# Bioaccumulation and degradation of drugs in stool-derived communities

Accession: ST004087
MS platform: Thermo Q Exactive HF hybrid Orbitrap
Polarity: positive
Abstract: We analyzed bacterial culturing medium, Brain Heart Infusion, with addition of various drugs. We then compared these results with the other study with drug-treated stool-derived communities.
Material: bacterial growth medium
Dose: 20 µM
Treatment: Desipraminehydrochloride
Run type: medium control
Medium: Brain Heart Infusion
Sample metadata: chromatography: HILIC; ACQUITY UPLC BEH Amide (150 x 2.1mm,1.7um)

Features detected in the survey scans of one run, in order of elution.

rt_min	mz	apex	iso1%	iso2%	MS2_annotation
0.77	169.076	5.0e6	-	-
0.77	179.154	1.3e7	-	-
0.77	140.071	9.5e6	7	-	C7H10NO2+
0.77	98.060	7.2e6	5	-
0.77	182.129	6.3e6	-	-
0.78	314.207	1.0e7	15	-	C15H28N3O4+
0.79	80.025	8.2e6	-	-
0.79	110.020	5.8e6	-	-
0.79	182.985	2.9e7	5	-
0.80	141.959	7.8e6	-	-
0.80	213.139	7.6e6	17	12	C14H17N2+
0.82	79.022	2.0e8	-	-
0.83	165.139	2.4e7	11	-	C10H17N2+
0.83	66.796	1.8e7	-	-
0.83	191.154	1.0e7	10	-	C12H19N2+
0.83	293.113	7.2e6	-	-
0.83	208.112	6.0e6	18	-	C15H14N+
0.84	267.169	1.2e7	-	-
0.84	267.199	7.4e6	-	-
0.84	267.207	5.2e6	22	-
0.86	199.123	1.0e7	14	-	C13H15N2+
0.87	102.128	1.1e7	-	-	C6H16N+
0.87	250.116	6.0e6	-	-
0.87	185.092	5.5e6	12	-
0.87	298.097	7.9e7	11	4	5'-methylthioadenosine, C11H15N5O3S [M+H]+
0.87	74.097	5.8e6	6	-
0.88	228.134	5.3e7	11	1	C10H18N3O3+
0.88	151.123	3.6e7	9	-	C9H15N2+
0.88	211.108	1.0e7	10	-	C10H15N2O3+
0.88	88.112	5.4e6	-	-
0.91	243.134	1.0e7	12	-	C11H19N2O4+
0.91	262.119	5.7e6	17	-	C13H16N3O3+
0.93	185.107	1.1e7	11	-	C12H13N2+
0.94	267.185	1.5e9	20	2
0.94	66.796	1.7e7	-	-
0.94	66.797	1.2e7	-	-
0.96	183.092	6.1e6	-	-
0.97	79.022	7.2e7	-	-
0.97	220.118	5.8e7	9	1	pantothenic acid, C9H17NO5 [M+H]+
0.97	186.076	5.7e6	11	-	C8H12NO4+
0.97	242.100	6.1e6	-	-
1.00	242.150	6.7e7	10	-
1.01	79.022	7.0e7	-	-
1.01	199.108	3.5e7	9	-	C9H15N2O3+
1.01	185.092	1.3e7	8	-	C8H13N2O3+
1.01	225.123	1.3e7	12	-	C11H17N2O3+
1.01	264.132	1.2e7	12	-
1.02	411.260	2.3e7	20	3	C20H35N4O5+
1.02	132.102	2.3e7	6	-	C6H14NO2+
1.02	255.006	5.6e6	9	11
1.03	79.022	6.2e7	-	-
1.03	175.108	1.2e7	8	2
1.04	86.097	6.7e6	7	-
1.04	330.203	1.2e7	15	-	C15H28N3O5+
1.04	276.134	7.4e6	18	-	C14H18N3O3+
1.05	124.039	3.6e7	6	-	C6H6NO2+
1.06	214.119	1.2e7	-	-	C9H16N3O3+
1.07	102.128	1.1e7	-	-	C6H16N+
1.07	124.087	7.9e6	-	-	C6H10N3+
1.07	427.255	8.8e6	22	-	C20H35N4O6+
1.07	140.082	8.7e6	8	-	C6H10N3O+
1.07	215.139	4.8e6	10	7
1.08	246.091	4.9e6	-	-	C9H16N3O3S+
1.09	227.103	3.8e7	11	1	C10H15N2O4+
1.10	79.022	5.4e7	-	-
1.10	209.092	9.3e6	10	-	C10H13N2O3+
1.10	137.107	1.5e7	-	-	C8H13N2+
1.11	150.077	6.6e6	7	-
1.11	195.149	5.2e6	12	-	C11H19N2O+
1.13	137.107	2.5e7	-	-	C8H13N2+
1.14	195.076	2.4e7	9	-
1.14	229.118	5.5e6	10	-
1.14	212.103	6.6e7	10	1	C9H14N3O3+
1.14	170.081	2.4e7	8	-	C8H12NO3+
1.14	226.119	1.7e7	13	-	C10H16N3O3+
1.14	178.134	1.2e7	9	-	C10H16N3+
1.14	171.076	6.8e6	-	-
1.18	184.108	1.2e7	8	-	C8H14N3O2+
1.18	181.097	8.3e6	10	-	C9H13N2O2+
1.19	79.022	4.9e7	-	-
1.20	245.095	6.3e7	10	4	C10H17N2O3S+
1.20	137.107	4.2e7	8	-	C8H13N2+
1.20	149.107	9.8e6	8	-	C9H13N2+
1.20	88.112	6.8e6	-	-
1.20	290.153	6.8e6	14	6	C12H24N3O3S+
1.20	74.097	5.5e6	-	-
1.22	79.022	4.2e7	-	-
1.24	276.134	4.2e7	15	-	C14H18N3O3+
1.24	228.134	8.1e6	8	-	C10H18N3O3+
1.25	259.108	4.9e6	11	-
1.28	147.076	9.5e6	5	-
1.28	79.022	4.4e7	2	-
1.28	206.102	1.5e7	9	1	C8H16NO5+
1.28	86.060	1.0e7	5	-	C4H8NO+
1.32	79.022	3.2e7	-	-
1.34	123.092	3.2e7	7	-	C7H11N2+
1.34	124.087	1.0e7	-	-	C6H10N3+
1.34	198.185	8.2e6	-	-	C12H24NO+
1.34	183.113	7.5e6	10	-
1.34	118.086	6.8e6	-	-
